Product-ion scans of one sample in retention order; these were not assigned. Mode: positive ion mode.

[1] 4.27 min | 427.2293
m/e | Relative
:--- | :---
135.1169 | 0.11
162.1112 | 0.10
178.1147 | 0.10
179.8576 | 0.10
227.1359 | 0.10
392.0875 | 0.11
408.2840 | 0.12
413.2178 | 0.11
425.2461 | 0.12
427.2313 | 1.00

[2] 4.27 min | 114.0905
m/e | Relative
:--- | :---
86.0587 | 0.13
102.9884 | 0.28
114.0912 | 1.00

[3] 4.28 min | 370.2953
m/e | Relative
:--- | :---
123.1139 | 0.09
135.0430 | 0.05
154.1684 | 0.05
156.9765 | 0.06
229.0703 | 0.07
249.1329 | 0.06
251.0294 | 0.06
275.3020 | 0.06
325.1632 | 0.07
370.2941 | 1.00

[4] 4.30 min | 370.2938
m/e | Relative
:--- | :---
99.1000 | 0.05
124.0593 | 0.06
176.0819 | 0.05
253.1419 | 0.05
255.1426 | 0.07
261.1108 | 0.11
289.0726 | 0.05
289.1301 | 0.05
317.2017 | 0.05
370.2964 | 1.00

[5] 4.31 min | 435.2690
m/e | Relative
:--- | :---
89.0642 | 0.31
117.0889 | 0.27
133.0855 | 0.38
137.0984 | 0.30
219.0779 | 0.28
376.1338 | 0.27
395.1019 | 0.28
433.2220 | 0.33
433.2618 | 0.51
435.2707 | 1.00

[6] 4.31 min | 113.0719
m/e | Relative
:--- | :---
86.0631 | 0.46
100.9399 | 0.33
113.0686 | 1.00

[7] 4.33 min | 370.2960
m/e | Relative
:--- | :---
153.0960 | 0.30
175.0385 | 0.36
210.1381 | 0.32
233.0459 | 0.30
233.1886 | 0.37
248.0824 | 0.30
285.1064 | 0.32
329.2080 | 0.32
368.1842 | 0.35
370.2964 | 1.00

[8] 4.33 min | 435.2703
m/e | Relative
:--- | :---
117.0976 | 0.23
223.0955 | 0.22
257.1577 | 0.25
261.1535 | 0.24
351.1291 | 0.22
353.1782 | 0.24
433.2261 | 0.39
433.2559 | 0.27
433.3072 | 0.25
435.2703 | 1.00

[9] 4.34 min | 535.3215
m/e | Relative
:--- | :---
89.0616 | 0.59
117.0998 | 0.56
133.0925 | 0.81
177.1097 | 0.56
232.1389 | 0.56
447.9060 | 0.58
482.6584 | 0.65
533.2891 | 0.87
533.3206 | 0.64
535.3188 | 1.00

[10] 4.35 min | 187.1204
m/e | Relative
:--- | :---
109.0984 | 0.16
128.9493 | 0.13
142.9967 | 0.29
145.9274 | 0.17
165.1133 | 0.20
171.1377 | 0.17
171.7884 | 0.16
173.1230 | 0.15
182.1268 | 0.18
187.1216 | 1.00

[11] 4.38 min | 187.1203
m/e | Relative
:--- | :---
84.9607 | 0.19
105.9318 | 0.17
128.1194 | 0.14
128.9492 | 0.10
144.9893 | 0.15
152.1108 | 0.11
153.1059 | 0.16
174.9753 | 0.11
187.1200 | 1.00

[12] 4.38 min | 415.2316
m/e | Relative
:--- | :---
107.0874 | 0.17
111.0441 | 0.16
125.0920 | 0.37
151.0725 | 0.16
227.1049 | 0.16
227.1273 | 0.19
381.7168 | 0.19
397.2268 | 0.20
413.2597 | 0.26
415.2329 | 1.00

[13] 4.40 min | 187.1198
m/e | Relative
:--- | :---
98.0652 | 0.35
126.9715 | 0.28
128.1283 | 0.40
163.1155 | 0.31
169.1265 | 0.40
170.0071 | 0.37
177.0783 | 0.42
179.0369 | 0.30
185.0910 | 0.36
187.1193 | 1.00

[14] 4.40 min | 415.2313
m/e | Relative
:--- | :---
189.1091 | 0.28
191.0697 | 0.29
227.1324 | 0.28
310.2360 | 0.29
319.6848 | 0.29
334.8348 | 0.32
359.1609 | 0.29
379.0904 | 0.30
379.6560 | 0.31
415.2351 | 1.00

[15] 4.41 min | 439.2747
m/e | Relative
:--- | :---
109.0245 | 0.30
135.1169 | 0.29
155.0561 | 0.34
166.0959 | 0.34
207.0958 | 0.30
220.9231 | 0.29
247.0433 | 0.27
359.0856 | 0.34
437.2624 | 0.39
439.2776 | 1.00

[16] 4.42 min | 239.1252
m/e | Relative
:--- | :---
95.0867 | 0.12
107.0833 | 0.24
129.0441 | 0.12
143.0560 | 0.20
163.0750 | 0.12
193.1567 | 0.17
215.0388 | 0.20
217.0296 | 0.14
229.1457 | 0.12
239.1256 | 1.00

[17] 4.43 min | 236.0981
m/e | Relative
:--- | :---
157.1021 | 0.29
165.0212 | 0.27
169.0698 | 0.37
171.1008 | 0.29
189.0846 | 0.31
191.0287 | 0.34
218.1591 | 0.27
219.1296 | 0.38
220.1529 | 0.30
236.1017 | 1.00

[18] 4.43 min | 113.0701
m/e | Relative
:--- | :---
86.0569 | 0.16
87.0598 | 0.51
95.0847 | 0.52
96.0842 | 0.42
97.9924 | 0.40
101.0099 | 0.36
113.0716 | 1.00

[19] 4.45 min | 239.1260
m/e | Relative
:--- | :---
95.0847 | 0.09
116.9169 | 0.06
134.0602 | 0.13
156.9417 | 0.10
184.1345 | 0.09
185.1344 | 0.07
218.0974 | 0.14
219.0266 | 0.11
239.1259 | 1.00

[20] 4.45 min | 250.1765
m/e | Relative
:--- | :---
101.0579 | 0.32
151.1141 | 0.40
165.0314 | 0.41
173.1098 | 0.35
185.0965 | 0.26
204.0903 | 0.45
210.0891 | 0.48
216.1135 | 0.23
218.9677 | 0.15
250.1740 | 1.00

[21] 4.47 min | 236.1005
m/e | Relative
:--- | :---
90.9740 | 0.49
109.0994 | 0.62
123.9509 | 0.54
175.1465 | 1.00
177.1658 | 0.53
183.1265 | 0.55
205.0802 | 0.70
228.0631 | 0.60
233.0429 | 0.62
236.0973 | 0.68

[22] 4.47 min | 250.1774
m/e | Relative
:--- | :---
81.9520 | 0.11
95.0867 | 0.11
136.0526 | 0.11
179.0584 | 0.15
191.1331 | 0.12
217.1380 | 0.12
219.0943 | 0.16
232.8820 | 0.13
233.1122 | 0.11
250.1781 | 1.00

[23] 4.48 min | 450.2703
m/e | Relative
:--- | :---
159.1269 | 0.76
172.1039 | 0.56
191.7688 | 0.58
227.1360 | 0.72
276.1675 | 0.66
307.1159 | 0.57
341.2393 | 0.57
394.2370 | 0.70
411.0336 | 0.58
433.2521 | 1.00

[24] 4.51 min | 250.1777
m/e | Relative
:--- | :---
100.0428 | 0.06
149.1330 | 0.05
157.8600 | 0.05
196.1369 | 0.05
211.1283 | 0.05
212.9180 | 0.05
226.0523 | 0.05
229.1096 | 0.06
240.1124 | 0.05
250.1780 | 1.00

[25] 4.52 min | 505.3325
m/e | Relative
:--- | :---
143.1132 | 0.19
177.1156 | 0.19
192.0775 | 0.21
250.1796 | 0.20
365.8564 | 0.22
389.1947 | 0.20
434.2602 | 0.20
503.2130 | 0.27
503.3066 | 0.45
505.3361 | 1.00

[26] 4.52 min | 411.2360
m/e | Relative
:--- | :---
190.1199 | 0.45
229.1608 | 0.46
251.1053 | 0.41
297.2353 | 0.39
304.1432 | 0.44
336.1613 | 0.49
336.9092 | 0.36
409.2261 | 0.54
409.3017 | 0.38
411.2346 | 1.00

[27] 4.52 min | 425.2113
m/e | Relative
:--- | :---
143.0751 | 0.30
171.0800 | 0.29
219.0591 | 0.30
262.1671 | 0.31
270.2502 | 0.31
291.1767 | 0.29
327.2038 | 0.34
423.1817 | 0.33
423.2697 | 0.30
425.2129 | 1.00

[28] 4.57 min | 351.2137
m/e | Relative
:--- | :---
127.0073 | 0.36
163.1129 | 0.35
203.1506 | 0.35
212.1985 | 0.38
251.1301 | 0.33
262.1505 | 0.35
292.1680 | 0.40
319.8945 | 0.45
349.1958 | 1.00
351.2170 | 0.92

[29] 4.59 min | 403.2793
m/e | Relative
:--- | :---
226.2173 | 0.57
227.2198 | 0.13
270.2420 | 1.00
271.2444 | 0.20
284.2225 | 0.30
285.2238 | 0.09
354.7121 | 0.09
375.1239 | 0.10
400.7118 | 0.10
403.2793 | 0.12

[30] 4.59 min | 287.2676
m/e | Relative
:--- | :---
99.0802 | 0.25
199.0498 | 0.25
213.1928 | 0.22
226.2172 | 1.00
227.2209 | 0.26
253.7784 | 0.24
267.0715 | 0.26
270.1780 | 0.23
270.2405 | 0.61
287.2700 | 0.60

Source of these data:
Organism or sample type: Homo sapiens
MS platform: maXis
Material: hand skin swab
Method: C18 reverse phase, ESI positive, maXis
Clinical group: healthy
Extract: ethanol-water (1:1)
Data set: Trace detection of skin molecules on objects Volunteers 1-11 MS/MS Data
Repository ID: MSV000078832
